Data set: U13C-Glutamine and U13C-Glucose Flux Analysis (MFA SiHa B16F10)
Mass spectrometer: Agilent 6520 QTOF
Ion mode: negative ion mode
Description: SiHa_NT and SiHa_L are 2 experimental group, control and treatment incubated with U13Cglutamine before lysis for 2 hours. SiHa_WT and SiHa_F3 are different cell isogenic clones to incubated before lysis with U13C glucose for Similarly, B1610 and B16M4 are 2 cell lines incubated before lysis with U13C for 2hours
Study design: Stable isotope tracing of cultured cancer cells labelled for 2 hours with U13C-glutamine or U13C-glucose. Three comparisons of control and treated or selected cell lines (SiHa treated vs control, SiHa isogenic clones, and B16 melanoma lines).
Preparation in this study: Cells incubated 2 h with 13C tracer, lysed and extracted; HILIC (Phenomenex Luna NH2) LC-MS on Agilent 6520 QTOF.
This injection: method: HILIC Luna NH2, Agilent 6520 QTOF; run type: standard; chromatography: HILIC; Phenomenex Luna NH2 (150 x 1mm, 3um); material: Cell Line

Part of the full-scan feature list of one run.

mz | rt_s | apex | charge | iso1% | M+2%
413.053 | 110 | 2.1e3 | - | - | -
339.122 | 110 | 2.1e3 | - | - | -
254.024 | 110 | 2.0e3 | - | - | -
291.103 | 110 | 2.0e3 | - | - | -
156.947 | 110 | 1.4e3 | - | - | -
310.000 | 110 | 1.2e3 | - | - | -
275.109 | 110 | 1.1e3 | - | - | -
202.053 | 110 | 1.0e3 | - | - | -
341.967 | 110 | 9.4e2 | - | - | -
414.043 | 111 | 1.4e3 | - | - | -
285.848 | 111 | 1.4e3 | - | - | -
294.101 | 111 | 1.1e3 | - | - | -
331.855 | 111 | 1.1e3 | - | - | -
315.987 | 111 | 1.0e3 | - | - | -
243.894 | 111 | 1.0e3 | - | - | -
442.803 | 111 | 9.5e2 | - | - | -
211.067 | 112 | 2.1e3 | - | - | -
322.869 | 112 | 1.9e3 | - | - | -
177.043 | 112 | 1.5e3 | - | - | -
473.023 | 112 | 1.1e3 | - | - | -
283.973 | 113 | 2.2e3 | - | - | -
423.795 | 113 | 2.1e3 | - | - | -
561.740 | 113 | 1.9e3 | - | - | -
323.868 | 113 | 1.6e3 | - | - | -
196.993 | 113 | 1.6e3 | - | - | -
314.901 | 113 | 1.4e3 | - | - | -
511.908 | 113 | 1.4e3 | - | - | -
280.365 | 113 | 1.3e3 | - | - | -
379.318 | 113 | 1.3e3 | - | - | -
255.021 | 113 | 1.3e3 | - | - | -
361.952 | 113 | 1.3e3 | - | - | -
194.058 | 113 | 1.2e3 | - | - | -
427.008 | 113 | 1.1e3 | - | - | -
250.075 | 113 | 9.5e2 | - | - | -
340.332 | 113 | 9.4e2 | - | - | -
401.933 | 114 | 2.5e3 | - | - | -
429.066 | 114 | 2.3e3 | - | - | -
374.959 | 114 | 2.2e3 | - | - | -
155.948 | 114 | 1.7e3 | - | - | -
343.939 | 114 | 1.5e3 | - | - | -
433.965 | 114 | 1.5e3 | - | - | -
409.822 | 114 | 1.4e3 | - | - | -
408.993 | 114 | 1.4e3 | - | - | -
542.928 | 114 | 1.3e3 | - | - | -
415.017 | 114 | 1.1e3 | - | - | -
516.809 | 114 | 1.1e3 | - | - | -
461.900 | 114 | 1.0e3 | - | - | -
419.950 | 114 | 9.8e2 | - | - | -
453.930 | 114 | 9.4e2 | - | - | -
356.996 | 115 | 2.4e3 | - | - | -
358.010 | 115 | 2.2e3 | - | - | -
443.088 | 115 | 2.0e3 | - | - | -
454.876 | 115 | 1.9e3 | - | - | -
595.778 | 115 | 1.7e3 | - | - | -
372.021 | 115 | 1.6e3 | - | - | -
343.945 | 115 | 1.5e3 | - | - | -
435.980 | 115 | 1.4e3 | - | - | -
409.304 | 115 | 1.4e3 | - | - | -
379.254 | 115 | 1.3e3 | - | - | -
364.828 | 115 | 1.2e3 | - | - | -
494.940 | 115 | 1.1e3 | - | - | -
382.839 | 115 | 1.0e3 | - | - | -
489.035 | 115 | 1.0e3 | - | - | -
539.881 | 115 | 9.6e2 | - | - | -
507.029 | 115 | 9.5e2 | - | - | -
278.929 | 116 | 1.5e3 | - | - | -
455.849 | 116 | 1.2e3 | - | - | -
464.949 | 116 | 1.2e3 | - | - | -
448.847 | 116 | 1.1e3 | - | - | -
417.978 | 116 | 1.1e3 | - | - | -
589.880 | 116 | 1.1e3 | - | - | -
562.743 | 116 | 1.1e3 | - | - | -
551.981 | 116 | 1.0e3 | - | - | -
614.786 | 116 | 9.4e2 | - | - | -
533.815 | 117 | 2.0e3 | - | - | -
810.646 | 117 | 1.9e3 | 1 | 59 | -
648.843 | 117 | 1.7e3 | - | - | -
355.031 | 117 | 1.7e3 | - | - | -
317.927 | 117 | 1.7e3 | - | - | -
639.717 | 117 | 1.6e3 | 1 | 57 | -
411.059 | 117 | 1.3e3 | - | - | -
613.785 | 117 | 1.3e3 | - | - | -
208.935 | 117 | 1.2e3 | - | - | -
752.681 | 117 | 1.1e3 | - | - | -
674.738 | 117 | 1.0e3 | - | - | -
310.349 | 117 | 1.0e3 | - | - | -
495.952 | 117 | 9.7e2 | - | - | -
554.775 | 118 | 2.4e3 | - | - | -
256.871 | 118 | 2.4e3 | - | - | -
690.730 | 118 | 2.3e3 | 1 | 59 | 57
288.909 | 118 | 1.5e3 | - | - | -
708.790 | 118 | 1.4e3 | - | - | -
512.896 | 118 | 1.1e3 | - | - | -
511.808 | 118 | 1.0e3 | - | - | -
868.610 | 118 | 1.0e3 | - | - | -
886.626 | 118 | 1.0e3 | - | - | -
590.877 | 118 | 9.9e2 | - | - | -
699.684 | 118 | 9.8e2 | - | - | -
579.749 | 118 | 9.6e2 | - | - | -
588.881 | 119 | 2.5e3 | - | - | -
374.952 | 119 | 2.3e3 | - | - | -
810.657 | 119 | 1.8e3 | - | - | -
673.722 | 119 | 1.8e3 | - | - | -
215.914 | 119 | 1.4e3 | - | - | -
433.962 | 119 | 1.3e3 | - | - | -
477.841 | 119 | 1.3e3 | - | - | -
399.860 | 119 | 1.3e3 | - | - | -
216.914 | 119 | 1.2e3 | - | - | -
516.798 | 119 | 1.2e3 | - | - | -
654.747 | 119 | 9.9e2 | - | - | -
364.885 | 120 | 1.5e3 | - | - | -
868.624 | 120 | 1.0e3 | - | - | -
888.628 | 120 | 9.9e2 | - | - | -
514.828 | 120 | 9.5e2 | - | - | -
550.980 | 121 | 1.2e3 | - | - | -
277.879 | 121 | 1.2e3 | - | - | -
870.616 | 121 | 9.5e2 | - | - | -
528.905 | 122 | 2.4e3 | - | - | -
256.868 | 122 | 2.2e3 | - | - | -
434.827 | 122 | 2.1e3 | 1 | 34 | -
809.645 | 122 | 1.8e3 | - | - | -
454.866 | 122 | 1.8e3 | - | - | -
915.595 | 122 | 1.7e3 | 1 | 75 | -
318.920 | 122 | 1.6e3 | - | - | -
751.673 | 122 | 1.4e3 | - | - | -
379.252 | 122 | 1.3e3 | - | - | -
596.771 | 122 | 1.3e3 | - | - | -
408.984 | 122 | 1.1e3 | - | - | -
674.713 | 122 | 1.1e3 | - | - | -
565.785 | 123 | 1.1e3 | - | - | -
522.832 | 123 | 1.0e3 | - | - | -
295.045 | 123 | 9.6e2 | - | - | -
506.814 | 124 | 2.1e3 | - | - | -
505.818 | 124 | 1.9e3 | - | - | -
314.899 | 124 | 1.6e3 | - | - | -
562.739 | 124 | 1.2e3 | - | - | -
198.902 | 124 | 1.0e3 | - | - | -
512.790 | 125 | 1.8e3 | - | - | -
327.010 | 125 | 1.1e3 | - | - | -
412.346 | 125 | 1.0e3 | - | - | -
270.978 | 125 | 1.0e3 | - | - | -
650.732 | 126 | 1.1e3 | - | - | -
513.782 | 126 | 9.8e2 | - | - | -
444.849 | 127 | 1.9e3 | 1 | 46 | 42
642.755 | 127 | 1.1e3 | - | - | -
426.840 | 128 | 1.9e3 | - | - | -
356.853 | 128 | 1.8e3 | - | - | -
642.759 | 128 | 1.3e3 | - | - | -
591.756 | 128 | 1.2e3 | - | - | -
308.905 | 129 | 1.7e3 | - | - | -
385.884 | 129 | 1.6e3 | - | - | -
325.013 | 129 | 1.1e3 | - | - | -
374.954 | 129 | 1.0e3 | - | - | -
239.061 | 131 | 2.3e3 | - | - | -
590.758 | 131 | 1.8e3 | - | - | -
564.785 | 131 | 1.7e3 | - | - | -
288.905 | 131 | 1.6e3 | - | - | -
545.233 | 131 | 1.4e3 | 1 | 34 | -
327.004 | 131 | 1.2e3 | - | - | -
373.039 | 131 | 9.6e2 | - | - | -
427.839 | 131 | 9.5e2 | - | - | -
307.905 | 132 | 2.3e3 | - | - | -
350.916 | 132 | 1.5e3 | - | - | -
452.817 | 132 | 1.5e3 | - | - | -
300.927 | 133 | 1.6e3 | - | - | -
420.846 | 133 | 1.5e3 | - | - | -
386.882 | 133 | 1.3e3 | - | - | -
493.804 | 134 | 1.7e3 | - | - | -
1000.922 | 134 | 1.3e3 | - | - | -
655.418 | 134 | 1.2e3 | - | - | -
360.880 | 134 | 1.1e3 | - | - | -
288.902 | 135 | 1.6e3 | - | - | -
242.101 | 135 | 1.1e3 | - | - | -
186.973 | 136 | 2.4e3 | - | - | -
248.937 | 136 | 9.5e2 | - | - | -
586.347 | 137 | 1.3e3 | 1 | 30 | -
242.104 | 137 | 1.2e3 | - | - | -
247.937 | 138 | 1.0e3 | - | - | -
454.869 | 139 | 1.1e3 | - | - | -
368.870 | 139 | 1.1e3 | - | - | -
412.341 | 140 | 1.3e3 | - | - | -
471.251 | 140 | 1.2e3 | - | - | -
678.553 | 143 | 1.4e3 | - | - | -
679.554 | 144 | 1.2e3 | 1 | 62 | -
687.579 | 144 | 9.6e2 | - | - | -
1015.998 | 145 | 1.8e3 | 1 | 23 | -
581.959 | 152 | 1.3e3 | - | - | -
827.985 | 152 | 1.3e3 | - | - | -
166.043 | 153 | 1.4e3 | - | - | -
447.066 | 153 | 1.1e3 | - | - | -
984.001 | 153 | 1.0e3 | - | - | -
807.993 | 155 | 9.6e2 | - | - | -
867.010 | 156 | 9.6e2 | - | - | -
857.977 | 156 | 9.4e2 | - | - | -
1002.925 | 158 | 1.7e3 | - | - | -
998.020 | 158 | 1.4e3 | - | - | -
969.006 | 158 | 1.2e3 | - | - | -
250.145 | 159 | 1.6e3 | - | - | -
390.881 | 162 | 9.4e2 | - | - | -
116.928 | 163 | 1.1e3 | - | - | -
316.076 | 163 | 9.5e2 | - | - | -
534.879 | 164 | 2.2e3 | - | - | -
599.230 | 164 | 2.1e3 | 1 | 48 | -
405.156 | 164 | 2.0e3 | 1 | 38 | -
466.890 | 164 | 1.9e3 | - | - | -
330.915 | 164 | 1.9e3 | - | - | -
602.863 | 164 | 1.5e3 | - | - | -
761.591 | 164 | 1.2e3 | - | - | -
616.822 | 164 | 1.1e3 | - | - | -
684.811 | 164 | 1.1e3 | - | - | -
502.904 | 165 | 1.5e3 | - | - | -
398.902 | 165 | 1.3e3 | - | - | -
521.913 | 165 | 1.2e3 | - | - | -
701.571 | 165 | 1.1e3 | - | - | -
724.878 | 166 | 1.3e3 | - | - | -
670.851 | 166 | 1.1e3 | - | - | -
517.182 | 167 | 1.1e3 | - | - | -
192.069 | 167 | 1.0e3 | - | - | -
369.201 | 168 | 2.1e3 | - | - | -
449.192 | 168 | 1.1e3 | - | - | -
451.165 | 170 | 2.2e3 | - | - | -
303.233 | 170 | 2.2e3 | - | - | -
371.219 | 170 | 1.3e3 | - | - | -
310.931 | 170 | 1.2e3 | - | - | -
366.930 | 170 | 1.1e3 | - | - | -
409.208 | 170 | 1.1e3 | - | - | -
130.969 | 171 | 2.0e3 | - | - | -
844.949 | 171 | 2.0e3 | - | - | -
434.918 | 171 | 1.4e3 | - | - | -
398.905 | 171 | 1.4e3 | - | - | -
452.164 | 171 | 1.2e3 | - | - | -
435.269 | 171 | 9.9e2 | - | - | -
496.892 | 171 | 9.5e2 | - | - | -
256.086 | 172 | 2.1e3 | - | - | -
333.136 | 172 | 1.8e3 | - | - | -
289.061 | 172 | 1.7e3 | - | - | -
341.143 | 174 | 1.1e3 | - | - | -
585.343 | 175 | 1.9e3 | - | - | -
377.188 | 175 | 1.2e3 | - | - | -
395.195 | 175 | 9.7e2 | - | - | -
299.129 | 176 | 2.2e3 | - | - | -
300.205 | 176 | 1.5e3 | - | - | -
295.159 | 176 | 1.0e3 | - | - | -
325.148 | 177 | 2.0e3 | - | - | -
289.059 | 177 | 1.7e3 | - | - | -
525.312 | 177 | 1.6e3 | - | - | -
537.317 | 177 | 1.5e3 | - | - | -
385.213 | 177 | 1.4e3 | - | - | -
521.318 | 177 | 1.3e3 | - | - | -
263.107 | 177 | 1.2e3 | - | - | -
405.167 | 177 | 1.2e3 | - | - | -
235.111 | 177 | 9.7e2 | - | - | -
397.212 | 177 | 9.7e2 | - | - | -
538.325 | 178 | 1.3e3 | - | - | -
482.274 | 178 | 1.2e3 | - | - | -
463.292 | 178 | 1.2e3 | - | - | -
408.275 | 178 | 1.1e3 | - | - | -
419.253 | 178 | 1.0e3 | - | - | -
447.270 | 178 | 9.4e2 | - | - | -
278.150 | 178 | 9.4e2 | - | - | -
509.315 | 179 | 2.0e3 | - | - | -
411.229 | 179 | 1.9e3 | - | - | -
526.319 | 179 | 1.0e3 | - | - | -
475.286 | 179 | 9.4e2 | - | - | -
449.292 | 180 | 2.1e3 | - | - | -
334.146 | 180 | 1.7e3 | - | - | -
242.945 | 180 | 1.3e3 | - | - | -
429.251 | 180 | 1.2e3 | - | - | -
450.304 | 180 | 1.1e3 | - | - | -
519.329 | 180 | 1.1e3 | - | - | -
510.303 | 180 | 1.1e3 | - | - | -
335.064 | 181 | 1.9e3 | - | - | -
342.171 | 181 | 1.8e3 | - | - | -
192.070 | 181 | 1.4e3 | - | - | -
465.290 | 181 | 1.3e3 | - | - | -
540.351 | 182 | 2.2e3 | - | - | -
511.295 | 182 | 2.2e3 | - | - | -
521.312 | 182 | 1.2e3 | - | - | -
341.140 | 182 | 9.6e2 | - | - | -
428.257 | 183 | 1.9e3 | - | - | -
455.268 | 183 | 1.5e3 | - | - | -
382.167 | 183 | 1.4e3 | - | - | -
495.302 | 183 | 1.3e3 | - | - | -
461.286 | 183 | 1.1e3 | - | - | -
468.259 | 183 | 9.5e2 | - | - | -
514.333 | 184 | 2.4e3 | - | - | -
435.269 | 184 | 1.5e3 | - | - | -
263.110 | 184 | 1.1e3 | - | - | -
510.309 | 184 | 1.1e3 | - | - | -
295.156 | 184 | 1.0e3 | - | - | -
425.207 | 184 | 9.9e2 | - | - | -
473.293 | 185 | 1.7e3 | - | - | -
527.320 | 185 | 1.3e3 | - | - | -
526.328 | 185 | 1.2e3 | - | - | -
458.869 | 185 | 1.2e3 | - | - | -
277.125 | 186 | 1.7e3 | - | - | -
525.317 | 186 | 1.7e3 | - | - | -
581.367 | 186 | 1.5e3 | - | - | -
390.883 | 186 | 1.4e3 | 3 | 36 | -
539.324 | 187 | 1.7e3 | - | - | -
455.264 | 187 | 1.4e3 | - | - | -
425.285 | 187 | 1.2e3 | - | - | -
555.327 | 187 | 9.4e2 | - | - | -
515.324 | 188 | 1.9e3 | - | - | -
524.321 | 188 | 1.3e3 | - | - | -
583.339 | 188 | 1.2e3 | - | - | -
482.282 | 188 | 1.2e3 | - | - | -
408.283 | 189 | 1.6e3 | - | - | -
493.315 | 189 | 1.5e3 | - | - | -
468.252 | 189 | 1.0e3 | - | - | -
351.245 | 190 | 1.3e3 | 1 | 36 | -
553.313 | 190 | 9.5e2 | - | - | -
461.277 | 191 | 1.5e3 | - | - | -
496.288 | 191 | 1.4e3 | - | - | -
435.278 | 191 | 1.3e3 | - | - | -
541.342 | 192 | 1.8e3 | - | - | -
485.271 | 192 | 1.1e3 | - | - | -
333.134 | 193 | 1.0e3 | - | - | -
146.028 | 196 | 1.2e3 | - | - | -
496.294 | 197 | 1.2e3 | - | - | -
488.285 | 197 | 1.2e3 | - | - | -
295.163 | 197 | 1.1e3 | - | - | -
463.278 | 198 | 9.6e2 | - | - | -
300.915 | 200 | 1.2e3 | - | - | -
267.148 | 200 | 1.1e3 | - | - | -
539.318 | 201 | 1.1e3 | - | - | -
408.278 | 202 | 9.9e2 | - | - | -
525.313 | 203 | 1.7e3 | - | - | -
281.250 | 203 | 1.3e3 | - | - | -
459.202 | 203 | 9.8e2 | - | - | -
365.224 | 203 | 9.6e2 | - | - | -
189.932 | 204 | 1.3e3 | - | - | -
385.208 | 204 | 1.1e3 | - | - | -
547.319 | 204 | 1.0e3 | - | - | -
240.943 | 204 | 9.6e2 | - | - | -
583.334 | 205 | 1.1e3 | - | - | -
411.233 | 205 | 1.0e3 | - | - | -
391.211 | 206 | 2.4e3 | - | - | -
241.219 | 206 | 1.9e3 | - | - | -
368.189 | 206 | 1.6e3 | - | - | -
297.245 | 206 | 1.1e3 | - | - | -
289.060 | 207 | 1.6e3 | - | - | -
461.272 | 207 | 1.5e3 | - | - | -
681.529 | 208 | 1.2e3 | - | - | -
551.343 | 208 | 1.0e3 | - | - | -
309.198 | 208 | 1.0e3 | - | - | -
431.202 | 209 | 1.6e3 | - | - | -
540.342 | 209 | 1.3e3 | - | - | -
297.163 | 209 | 1.2e3 | - | - | -
337.218 | 209 | 9.6e2 | - | - | -
487.289 | 210 | 2.0e3 | - | - | -
585.344 | 210 | 1.6e3 | - | - | -
494.309 | 210 | 1.3e3 | - | - | -
533.454 | 210 | 1.2e3 | - | - | -
545.288 | 210 | 1.1e3 | - | - | -
299.131 | 210 | 1.1e3 | - | - | -
285.050 | 210 | 9.9e2 | - | - | -
508.316 | 210 | 9.8e2 | - | - | -
466.319 | 211 | 2.3e3 | - | - | -
342.169 | 211 | 1.2e3 | - | - | -
583.343 | 211 | 9.7e2 | 1 | 59 | -
401.172 | 212 | 9.9e2 | - | - | -
482.317 | 213 | 2.1e3 | - | - | -
540.345 | 213 | 1.4e3 | - | - | -
271.886 | 213 | 1.3e3 | - | - | -
267.146 | 213 | 1.1e3 | - | - | -
691.982 | 213 | 1.0e3 | - | - | -
547.305 | 213 | 1.0e3 | - | - | -
450.310 | 214 | 1.3e3 | - | - | -
439.278 | 214 | 1.1e3 | - | - | -
365.231 | 214 | 1.1e3 | - | - | -
433.300 | 214 | 1.1e3 | - | - | -
353.220 | 214 | 1.0e3 | - | - | -
475.282 | 214 | 9.4e2 | - | - | -
707.549 | 215 | 1.5e3 | 1 | 54 | -
1016.013 | 215 | 1.1e3 | - | - | -
421.842 | 216 | 1.1e3 | - | - | -
489.289 | 217 | 1.1e3 | - | - | -
300.912 | 218 | 1.2e3 | - | - | -
499.311 | 219 | 1.3e3 | - | - | -
515.313 | 219 | 1.1e3 | - | - | -
345.018 | 219 | 9.8e2 | - | - | -
176.046 | 221 | 1.7e3 | - | - | -
267.157 | 221 | 1.1e3 | - | - | -
463.284 | 221 | 1.0e3 | - | - | -
526.313 | 221 | 9.8e2 | - | - | -
301.098 | 221 | 9.8e2 | - | - | -
408.286 | 221 | 9.7e2 | - | - | -
443.211 | 221 | 9.5e2 | - | - | -
468.305 | 222 | 2.0e3 | - | - | -
360.881 | 222 | 1.9e3 | - | - | -
211.066 | 222 | 1.5e3 | - | - | -
271.890 | 223 | 1.3e3 | - | - | -
295.163 | 224 | 1.4e3 | - | - | -
199.170 | 225 | 1.7e3 | - | - | -
510.350 | 227 | 2.4e3 | - | - | -
285.047 | 227 | 1.3e3 | - | - | -
1000.931 | 227 | 1.1e3 | - | - | -
517.203 | 228 | 1.6e3 | - | - | -
735.577 | 228 | 1.3e3 | 1 | 54 | -
